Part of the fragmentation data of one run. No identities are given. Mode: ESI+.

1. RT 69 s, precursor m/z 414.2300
- very strong: 244.129
- strong: 127.087 141.102 155.081 169.097 226.119 301.150 414.234
- medium: 86.097 115.087 147.077 268.165 311.207 339.203

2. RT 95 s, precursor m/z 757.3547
- very strong: 757.355
- strong: 127.087 155.081 203.102 238.118 245.095 658.286 693.356
- medium: 169.134 181.097 335.171 392.193 561.234 594.291

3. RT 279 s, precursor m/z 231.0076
- very strong: 156.068 193.034 231.008
- strong: 194.042
- medium: 166.023
- weak: 155.061 195.041

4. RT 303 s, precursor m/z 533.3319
- very strong: 533.332
- medium: 405.272 430.303 476.311
- weak: 123.976 166.054 194.907 212.818 236.855 308.220

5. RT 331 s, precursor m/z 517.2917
- very strong: 275.162 517.292
- medium: 245.115 265.120 267.136
- weak: 95.015 105.880 232.005 265.150 274.154 342.835 418.813 482.021

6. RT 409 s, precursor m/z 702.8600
- very strong: 158.964 226.952
- strong: 90.977 362.927
- medium: 227.200 430.915
- weak: 294.938

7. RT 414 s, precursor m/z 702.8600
- very strong: 158.964 226.952
- strong: 90.977 362.926
- medium: 227.201 294.939 430.912

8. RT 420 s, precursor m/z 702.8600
- very strong: 158.964 226.952
- strong: 90.977 362.927
- medium: 294.938
- weak: 430.916

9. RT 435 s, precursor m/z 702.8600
- very strong: 158.964 226.952
- strong: 90.977 362.926
- medium: 294.939 430.915
- weak: 227.201

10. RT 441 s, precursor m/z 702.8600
- very strong: 226.952
- strong: 90.977 158.964 362.926
- medium: 294.938 430.914
- weak: 227.200

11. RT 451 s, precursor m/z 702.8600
- very strong: 158.964 226.952
- strong: 90.977 362.926
- medium: 294.939 430.914
- weak: 227.200

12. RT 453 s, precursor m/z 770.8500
- very strong: 226.952
- strong: 90.977 158.964
- medium: 294.940 362.927 430.915

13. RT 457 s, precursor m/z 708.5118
- very strong: 439.204 495.266 551.329 607.391
- strong: 383.141 663.456
- medium: 200.953 327.079

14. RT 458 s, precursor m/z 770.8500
- very strong: 226.952
- strong: 90.977 158.964 362.927
- medium: 430.914
- weak: 294.939

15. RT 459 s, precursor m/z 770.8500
- very strong: 158.964 226.952
- strong: 90.977 362.927
- medium: 430.913
- weak: 294.939 525.706

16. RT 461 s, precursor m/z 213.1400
- very strong: 213.142
- strong: 129.048 145.043 195.131
- medium: 131.027 179.100 197.111
- weak: 88.076 113.017 137.069 147.022 195.096

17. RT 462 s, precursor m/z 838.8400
- very strong: 226.952
- strong: 90.977 158.964 362.926 430.914
- medium: 294.938

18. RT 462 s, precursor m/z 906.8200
- very strong: 226.952
- strong: 90.977 158.964 362.927 430.914
- medium: 294.939

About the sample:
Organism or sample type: Pseudomonas sp. 1606
Acquired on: Q Exactive
Preparation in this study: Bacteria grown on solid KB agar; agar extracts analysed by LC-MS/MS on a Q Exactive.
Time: 48 h
Dataset: Pseud Bac interaction
